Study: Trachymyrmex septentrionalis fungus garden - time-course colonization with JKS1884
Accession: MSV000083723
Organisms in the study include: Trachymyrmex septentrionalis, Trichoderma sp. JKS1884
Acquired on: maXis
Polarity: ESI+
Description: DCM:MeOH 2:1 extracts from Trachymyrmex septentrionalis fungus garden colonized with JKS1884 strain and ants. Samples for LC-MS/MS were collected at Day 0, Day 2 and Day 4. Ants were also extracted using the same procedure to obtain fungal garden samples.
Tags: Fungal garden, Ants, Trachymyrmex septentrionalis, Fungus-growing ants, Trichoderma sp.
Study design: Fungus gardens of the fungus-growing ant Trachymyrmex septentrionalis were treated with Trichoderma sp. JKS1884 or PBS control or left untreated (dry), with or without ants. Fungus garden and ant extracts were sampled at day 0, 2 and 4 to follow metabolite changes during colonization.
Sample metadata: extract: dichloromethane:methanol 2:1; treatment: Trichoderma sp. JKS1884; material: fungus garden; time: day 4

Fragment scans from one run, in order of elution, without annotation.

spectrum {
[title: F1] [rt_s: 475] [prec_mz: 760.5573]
184.0747 (rel. 100.0)
138.0943 (rel. 18.1)
272.2588 (rel. 17.4)
290.2469 (rel. 12.4)
274.2518 (rel. 8.1)
308.2579 (rel. 8.0)
185.0793 (rel. 7.0)
257.2266 (rel. 6.8)
275.2374 (rel. 6.5)
273.2212 (rel. 6.3)
126.0947 (rel. 5.9)
292.2593 (rel. 5.1)
291.2380 (rel. 5.0)
278.2473 (rel. 4.9)
156.1040 (rel. 4.0)
261.2197 (rel. 3.7)
436.3402 (rel. 3.6)
145.1035 (rel. 3.6)
}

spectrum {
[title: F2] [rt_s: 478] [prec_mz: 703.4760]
615.3873 (rel. 100.0)
527.2977 (rel. 95.4)
597.3744 (rel. 50.9)
486.2903 (rel. 38.5)
303.1564 (rel. 38.5)
391.2443 (rel. 36.5)
616.3920 (rel. 33.7)
463.2664 (rel. 33.6)
335.2179 (rel. 32.9)
528.2990 (rel. 30.8)
247.1310 (rel. 29.1)
503.2965 (rel. 27.5)
209.1159 (rel. 24.8)
317.2078 (rel. 23.6)
351.1764 (rel. 20.7)
223.1305 (rel. 19.7)
598.3818 (rel. 19.0)
445.2540 (rel. 18.8)
}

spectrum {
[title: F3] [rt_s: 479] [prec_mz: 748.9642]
748.9666 (rel. 100.0)
455.2587 (rel. 79.0)
184.0731 (rel. 72.2)
605.5468 (rel. 64.1)
604.5410 (rel. 38.4)
606.5549 (rel. 26.6)
573.4860 (rel. 24.1)
276.2704 (rel. 17.6)
456.2634 (rel. 17.5)
548.5053 (rel. 14.8)
607.5574 (rel. 13.0)
571.4722 (rel. 13.0)
745.5153 (rel. 12.6)
265.2542 (rel. 12.5)
269.1360 (rel. 11.5)
119.0860 (rel. 11.4)
574.4691 (rel. 9.7)
453.3005 (rel. 9.2)
}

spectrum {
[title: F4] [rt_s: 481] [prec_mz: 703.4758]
487.2670 (rel. 100.0)
463.2664 (rel. 43.4)
615.3839 (rel. 36.0)
575.3563 (rel. 34.4)
488.2690 (rel. 29.1)
263.1247 (rel. 26.8)
335.2168 (rel. 24.7)
446.2617 (rel. 21.3)
557.3453 (rel. 20.9)
445.2582 (rel. 19.0)
616.3929 (rel. 17.6)
475.2686 (rel. 17.0)
527.3005 (rel. 16.5)
335.1500 (rel. 15.0)
211.0590 (rel. 14.9)
207.0987 (rel. 14.6)
597.3745 (rel. 13.9)
391.2461 (rel. 12.0)
}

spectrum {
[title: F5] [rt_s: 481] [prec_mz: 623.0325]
623.0331 (rel. 100.0)
540.0066 (rel. 99.4)
477.9879 (rel. 40.2)
558.0172 (rel. 34.3)
393.9700 (rel. 22.8)
475.9926 (rel. 19.0)
455.9862 (rel. 18.9)
413.9752 (rel. 14.5)
415.9706 (rel. 12.7)
331.9529 (rel. 11.6)
351.9588 (rel. 9.6)
541.0131 (rel. 9.1)
457.9829 (rel. 6.4)
289.9439 (rel. 5.9)
353.9538 (rel. 4.7)
333.9513 (rel. 4.4)
411.9793 (rel. 4.1)
291.9370 (rel. 4.0)
}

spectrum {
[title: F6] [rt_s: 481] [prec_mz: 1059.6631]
1059.6655 (rel. 100.0)
901.5723 (rel. 34.6)
629.3635 (rel. 32.8)
589.3343 (rel. 23.7)
813.4779 (rel. 23.4)
773.4525 (rel. 20.4)
503.2666 (rel. 20.1)
865.5425 (rel. 20.0)
1025.6616 (rel. 20.0)
741.4645 (rel. 19.4)
333.2037 (rel. 19.0)
601.3434 (rel. 18.8)
603.3562 (rel. 18.7)
445.2594 (rel. 18.6)
755.4689 (rel. 18.6)
972.5659 (rel. 18.1)
713.4294 (rel. 17.7)
643.3785 (rel. 17.5)
}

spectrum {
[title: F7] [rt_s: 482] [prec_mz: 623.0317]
540.0060 (rel. 100.0)
623.0322 (rel. 96.3)
477.9875 (rel. 38.0)
558.0164 (rel. 35.7)
475.9927 (rel. 25.4)
393.9702 (rel. 22.2)
455.9877 (rel. 20.1)
331.9525 (rel. 16.4)
415.9702 (rel. 14.9)
413.9782 (rel. 11.4)
351.9609 (rel. 9.9)
541.0076 (rel. 9.3)
289.9449 (rel. 6.4)
457.9843 (rel. 6.0)
478.9846 (rel. 5.7)
352.9449 (rel. 5.1)
391.9776 (rel. 5.0)
395.9676 (rel. 4.8)
}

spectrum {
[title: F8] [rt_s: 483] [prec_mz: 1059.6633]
1059.6661 (rel. 100.0)
1056.6545 (rel. 61.0)
1055.6537 (rel. 39.6)
1057.6515 (rel. 28.3)
971.5718 (rel. 28.1)
973.5955 (rel. 25.7)
643.3813 (rel. 25.1)
335.2228 (rel. 24.3)
899.5598 (rel. 23.8)
974.5890 (rel. 23.0)
629.3685 (rel. 23.0)
333.2039 (rel. 22.8)
1025.6790 (rel. 19.6)
683.4515 (rel. 19.3)
683.4012 (rel. 19.1)
697.4310 (rel. 18.2)
531.2971 (rel. 17.2)
972.5736 (rel. 16.9)
}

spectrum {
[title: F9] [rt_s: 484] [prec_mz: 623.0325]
540.0060 (rel. 100.0)
623.0309 (rel. 92.7)
477.9891 (rel. 38.2)
558.0170 (rel. 30.0)
475.9925 (rel. 27.0)
393.9706 (rel. 26.8)
455.9881 (rel. 22.0)
415.9740 (rel. 14.8)
541.0051 (rel. 11.8)
413.9772 (rel. 11.3)
351.9576 (rel. 10.3)
331.9542 (rel. 9.7)
457.9847 (rel. 7.3)
395.9650 (rel. 6.2)
289.9452 (rel. 6.0)
290.9264 (rel. 5.2)
329.9570 (rel. 4.4)
620.7037 (rel. 4.2)
}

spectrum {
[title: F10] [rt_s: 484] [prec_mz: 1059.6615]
1059.6682 (rel. 100.0)
1055.6592 (rel. 74.1)
1056.6620 (rel. 68.1)
1057.6621 (rel. 50.7)
971.5729 (rel. 46.8)
973.5916 (rel. 31.4)
972.5778 (rel. 30.2)
813.4759 (rel. 28.7)
643.3925 (rel. 27.4)
627.3806 (rel. 27.3)
683.3972 (rel. 26.8)
667.3801 (rel. 26.6)
741.4557 (rel. 23.9)
629.3759 (rel. 23.1)
755.4822 (rel. 21.0)
811.4656 (rel. 21.0)
333.2058 (rel. 20.2)
713.4219 (rel. 20.0)
}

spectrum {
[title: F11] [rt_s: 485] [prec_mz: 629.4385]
541.3486 (rel. 100.0)
317.2080 (rel. 84.1)
247.1317 (rel. 60.1)
335.2173 (rel. 38.9)
542.3519 (rel. 33.8)
233.1140 (rel. 30.0)
207.1019 (rel. 17.4)
629.4385 (rel. 16.5)
501.3196 (rel. 15.6)
318.2119 (rel. 15.1)
611.4268 (rel. 14.2)
389.2272 (rel. 11.6)
333.2056 (rel. 11.3)
303.1880 (rel. 8.6)
502.3214 (rel. 8.6)
248.1337 (rel. 8.1)
336.2260 (rel. 7.6)
503.3282 (rel. 7.2)
}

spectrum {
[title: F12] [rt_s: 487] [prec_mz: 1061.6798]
1061.6803 (rel. 100.0)
973.5887 (rel. 83.4)
974.5930 (rel. 46.3)
629.3674 (rel. 15.3)
975.5936 (rel. 15.0)
333.2053 (rel. 13.7)
813.4818 (rel. 10.2)
755.4713 (rel. 9.8)
587.3557 (rel. 9.7)
1059.6600 (rel. 9.6)
843.5616 (rel. 9.4)
901.5718 (rel. 9.0)
827.4937 (rel. 8.6)
571.3562 (rel. 7.6)
939.5883 (rel. 7.6)
599.3550 (rel. 7.4)
643.3777 (rel. 7.3)
955.5834 (rel. 7.1)
}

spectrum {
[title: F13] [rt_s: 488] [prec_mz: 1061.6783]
1061.6798 (rel. 100.0)
973.5895 (rel. 71.5)
974.5914 (rel. 40.8)
975.5947 (rel. 15.2)
813.4810 (rel. 14.2)
333.2040 (rel. 12.7)
901.5673 (rel. 12.3)
755.4724 (rel. 11.3)
629.3646 (rel. 10.4)
843.5601 (rel. 8.7)
683.4466 (rel. 8.0)
699.4454 (rel. 7.2)
814.4791 (rel. 7.0)
335.2185 (rel. 6.9)
531.3250 (rel. 6.8)
939.5823 (rel. 6.7)
741.4545 (rel. 6.5)
885.4965 (rel. 6.5)
}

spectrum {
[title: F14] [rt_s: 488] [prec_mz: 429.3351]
175.1146 (rel. 100.0)
173.0984 (rel. 91.8)
393.3112 (rel. 87.6)
107.0909 (rel. 65.8)
159.1203 (rel. 64.8)
191.1085 (rel. 57.6)
187.1128 (rel. 57.0)
429.3361 (rel. 53.1)
145.1042 (rel. 50.5)
133.1041 (rel. 42.1)
131.0894 (rel. 40.5)
105.0739 (rel. 39.1)
215.1435 (rel. 38.5)
189.1259 (rel. 38.3)
135.1190 (rel. 37.7)
149.1367 (rel. 36.7)
161.1335 (rel. 36.0)
121.1048 (rel. 35.9)
}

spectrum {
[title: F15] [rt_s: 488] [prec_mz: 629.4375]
317.2075 (rel. 100.0)
501.3174 (rel. 68.7)
541.3484 (rel. 64.8)
207.1012 (rel. 56.0)
247.1299 (rel. 42.9)
335.2212 (rel. 36.8)
318.2132 (rel. 31.4)
502.3224 (rel. 24.3)
389.2273 (rel. 23.9)
261.1469 (rel. 22.3)
305.1367 (rel. 20.7)
542.3488 (rel. 19.2)
195.1009 (rel. 17.8)
333.2039 (rel. 16.9)
611.4225 (rel. 16.5)
319.2231 (rel. 13.7)
629.4406 (rel. 12.7)
500.3426 (rel. 12.3)
}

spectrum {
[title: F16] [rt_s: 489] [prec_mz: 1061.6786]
1061.6798 (rel. 100.0)
973.5891 (rel. 56.0)
974.5960 (rel. 31.2)
813.4801 (rel. 14.2)
333.2025 (rel. 13.6)
901.5639 (rel. 13.0)
629.3654 (rel. 12.9)
843.5585 (rel. 11.5)
975.5937 (rel. 11.1)
755.4703 (rel. 10.3)
715.4412 (rel. 9.9)
643.3804 (rel. 8.9)
589.3333 (rel. 8.8)
902.5709 (rel. 8.7)
683.4457 (rel. 8.2)
587.3538 (rel. 8.1)
571.3535 (rel. 7.6)
867.5602 (rel. 7.5)
}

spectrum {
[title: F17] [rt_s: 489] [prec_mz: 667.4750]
507.3643 (rel. 100.0)
633.4711 (rel. 54.2)
521.3801 (rel. 44.5)
667.4760 (rel. 33.3)
505.3858 (rel. 32.3)
395.2756 (rel. 27.2)
508.3685 (rel. 26.9)
213.0750 (rel. 23.2)
634.4724 (rel. 21.1)
522.3838 (rel. 14.4)
579.3856 (rel. 11.6)
495.3637 (rel. 10.0)
506.3899 (rel. 9.8)
617.4722 (rel. 8.8)
509.3724 (rel. 7.6)
396.2794 (rel. 6.4)
635.4712 (rel. 5.8)
323.2561 (rel. 5.6)
}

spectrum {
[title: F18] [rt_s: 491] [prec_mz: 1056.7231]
973.5897 (rel. 100.0)
901.5685 (rel. 43.0)
755.4714 (rel. 41.6)
813.4801 (rel. 36.9)
741.4539 (rel. 34.0)
603.3541 (rel. 33.9)
277.2187 (rel. 29.3)
571.3565 (rel. 26.3)
715.4443 (rel. 26.3)
733.4561 (rel. 24.3)
643.3849 (rel. 23.9)
587.3535 (rel. 23.5)
333.2037 (rel. 22.9)
275.1996 (rel. 22.7)
589.3333 (rel. 22.5)
629.3657 (rel. 22.1)
261.2207 (rel. 21.6)
163.1144 (rel. 20.3)
}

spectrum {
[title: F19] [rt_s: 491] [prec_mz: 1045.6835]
1045.6844 (rel. 100.0)
957.5939 (rel. 51.4)
958.5995 (rel. 29.6)
491.2567 (rel. 17.6)
885.5746 (rel. 16.8)
959.6047 (rel. 16.6)
867.5586 (rel. 16.5)
741.4651 (rel. 14.3)
335.2148 (rel. 13.0)
1043.6652 (rel. 12.7)
389.2259 (rel. 12.6)
683.4409 (rel. 12.6)
725.4642 (rel. 12.6)
771.4635 (rel. 12.0)
755.4688 (rel. 11.8)
641.3628 (rel. 11.6)
699.4531 (rel. 11.6)
1027.6802 (rel. 11.6)
}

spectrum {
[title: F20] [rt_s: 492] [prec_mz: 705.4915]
617.4003 (rel. 100.0)
223.1332 (rel. 74.6)
211.0584 (rel. 66.7)
463.2636 (rel. 45.2)
351.1738 (rel. 44.8)
311.1472 (rel. 39.3)
445.2545 (rel. 37.4)
362.1700 (rel. 36.3)
446.2622 (rel. 36.2)
618.4068 (rel. 36.0)
391.2457 (rel. 35.2)
335.2231 (rel. 31.3)
139.0400 (rel. 30.3)
267.1212 (rel. 29.6)
209.1166 (rel. 29.1)
375.1797 (rel. 24.0)
487.2667 (rel. 23.4)
138.0327 (rel. 22.9)
}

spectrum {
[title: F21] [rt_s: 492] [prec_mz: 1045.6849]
1045.6836 (rel. 100.0)
957.5953 (rel. 51.7)
958.6023 (rel. 31.7)
885.5753 (rel. 24.7)
1043.6687 (rel. 15.1)
899.5846 (rel. 13.4)
797.4816 (rel. 12.8)
886.5684 (rel. 12.7)
755.4720 (rel. 12.4)
959.6013 (rel. 11.4)
701.4528 (rel. 11.1)
917.5771 (rel. 10.9)
901.5717 (rel. 9.9)
811.5017 (rel. 9.6)
757.4769 (rel. 9.4)
557.3411 (rel. 9.3)
773.4798 (rel. 9.3)
335.2189 (rel. 8.9)
}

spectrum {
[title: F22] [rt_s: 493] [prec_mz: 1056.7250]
933.5612 (rel. 100.0)
973.5938 (rel. 84.7)
773.4450 (rel. 61.4)
901.5727 (rel. 57.8)
741.4606 (rel. 57.7)
755.4612 (rel. 49.6)
787.4604 (rel. 45.3)
613.3331 (rel. 43.7)
429.2216 (rel. 37.3)
899.5740 (rel. 35.9)
589.3384 (rel. 35.2)
753.4612 (rel. 32.9)
277.2147 (rel. 31.8)
739.4417 (rel. 31.0)
275.1989 (rel. 28.7)
627.3561 (rel. 28.7)
723.4379 (rel. 27.6)
603.3448 (rel. 26.9)
}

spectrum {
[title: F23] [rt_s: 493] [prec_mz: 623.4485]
463.3387 (rel. 100.0)
477.3541 (rel. 35.0)
540.0056 (rel. 33.8)
461.3593 (rel. 29.9)
589.4442 (rel. 29.6)
464.3423 (rel. 27.9)
351.2498 (rel. 25.1)
623.4482 (rel. 19.6)
477.9880 (rel. 13.4)
558.0165 (rel. 12.1)
590.4446 (rel. 11.5)
478.3570 (rel. 10.6)
169.0501 (rel. 10.0)
462.3625 (rel. 8.7)
475.9931 (rel. 7.8)
393.9708 (rel. 7.8)
455.9851 (rel. 7.5)
451.3359 (rel. 6.2)
}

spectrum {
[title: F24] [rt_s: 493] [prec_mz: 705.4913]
487.2651 (rel. 100.0)
463.2654 (rel. 59.1)
617.4025 (rel. 56.0)
575.3542 (rel. 52.6)
557.3442 (rel. 30.2)
488.2676 (rel. 26.0)
576.3596 (rel. 20.9)
618.4051 (rel. 19.9)
207.1001 (rel. 19.1)
263.1258 (rel. 18.6)
423.2357 (rel. 17.8)
475.2659 (rel. 17.0)
464.2682 (rel. 16.8)
335.2200 (rel. 13.9)
391.2439 (rel. 13.0)
599.3903 (rel. 12.7)
223.1312 (rel. 12.0)
445.2564 (rel. 11.9)
}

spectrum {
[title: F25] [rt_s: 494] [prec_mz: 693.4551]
693.4577 (rel. 100.0)
505.3503 (rel. 29.1)
211.0930 (rel. 12.8)
437.2075 (rel. 11.4)
690.5049 (rel. 10.0)
109.1078 (rel. 7.0)
483.3742 (rel. 6.2)
448.2733 (rel. 6.1)
125.1004 (rel. 6.0)
506.3486 (rel. 5.8)
691.4557 (rel. 5.6)
212.1073 (rel. 5.5)
209.1200 (rel. 5.4)
691.5332 (rel. 5.1)
223.1373 (rel. 4.9)
173.1322 (rel. 4.8)
518.3563 (rel. 4.7)
227.1308 (rel. 4.7)
}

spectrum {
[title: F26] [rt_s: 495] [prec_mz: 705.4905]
487.2663 (rel. 100.0)
575.3550 (rel. 98.8)
463.2662 (rel. 56.5)
423.2352 (rel. 50.6)
557.3438 (rel. 47.6)
617.4023 (rel. 42.8)
435.2357 (rel. 42.6)
577.3685 (rel. 30.0)
576.3569 (rel. 29.3)
263.1233 (rel. 28.3)
207.0992 (rel. 24.9)
335.1455 (rel. 24.8)
322.1375 (rel. 20.7)
211.0585 (rel. 19.9)
475.2647 (rel. 19.6)
223.1325 (rel. 19.3)
488.2695 (rel. 18.6)
559.3611 (rel. 18.1)
}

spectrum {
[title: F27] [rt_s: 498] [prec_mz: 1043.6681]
1043.6677 (rel. 100.0)
955.5749 (rel. 46.5)
883.5594 (rel. 41.7)
957.5902 (rel. 38.9)
956.5848 (rel. 24.8)
699.4462 (rel. 22.1)
884.5557 (rel. 21.4)
333.2018 (rel. 21.4)
958.6099 (rel. 20.6)
753.4571 (rel. 19.1)
785.4892 (rel. 18.4)
555.3156 (rel. 18.3)
685.3805 (rel. 18.3)
715.4560 (rel. 18.0)
629.3347 (rel. 17.5)
881.5633 (rel. 17.5)
885.5701 (rel. 16.7)
795.4703 (rel. 16.6)
}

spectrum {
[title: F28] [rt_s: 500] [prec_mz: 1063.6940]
1063.6951 (rel. 100.0)
903.5824 (rel. 20.4)
933.5543 (rel. 9.9)
904.5891 (rel. 9.0)
589.3356 (rel. 8.2)
1061.6835 (rel. 7.1)
975.5996 (rel. 6.9)
715.4409 (rel. 6.6)
333.2019 (rel. 6.1)
743.4736 (rel. 6.1)
405.2222 (rel. 5.9)
603.3481 (rel. 5.7)
917.5993 (rel. 5.5)
1029.6881 (rel. 5.4)
627.3459 (rel. 5.2)
757.4908 (rel. 5.2)
773.4500 (rel. 5.2)
889.5596 (rel. 5.0)
}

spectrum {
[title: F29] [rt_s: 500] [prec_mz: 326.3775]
326.3752 (rel. 100.0)
284.2940 (rel. 78.0)
102.0987 (rel. 12.8)
324.3215 (rel. 12.2)
285.3013 (rel. 9.2)
95.0903 (rel. 4.8)
105.0743 (rel. 4.6)
96.0932 (rel. 4.5)
130.1253 (rel. 4.5)
101.0798 (rel. 4.3)
116.1090 (rel. 3.1)
282.3094 (rel. 3.1)
159.1176 (rel. 2.9)
153.1496 (rel. 2.7)
200.1969 (rel. 2.6)
215.2159 (rel. 2.6)
309.3410 (rel. 2.6)
}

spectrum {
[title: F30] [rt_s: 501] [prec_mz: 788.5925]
184.0750 (rel. 100.0)
300.2893 (rel. 13.9)
138.0945 (rel. 12.0)
290.2473 (rel. 9.3)
185.0787 (rel. 6.1)
308.2578 (rel. 5.8)
274.2506 (rel. 5.5)
257.2269 (rel. 5.5)
275.2372 (rel. 5.4)
273.2218 (rel. 5.3)
292.2610 (rel. 4.3)
278.2478 (rel. 3.3)
574.5207 (rel. 3.1)
126.0951 (rel. 2.9)
291.2402 (rel. 2.8)
156.1058 (rel. 2.8)
608.5248 (rel. 2.7)
590.5104 (rel. 2.6)
}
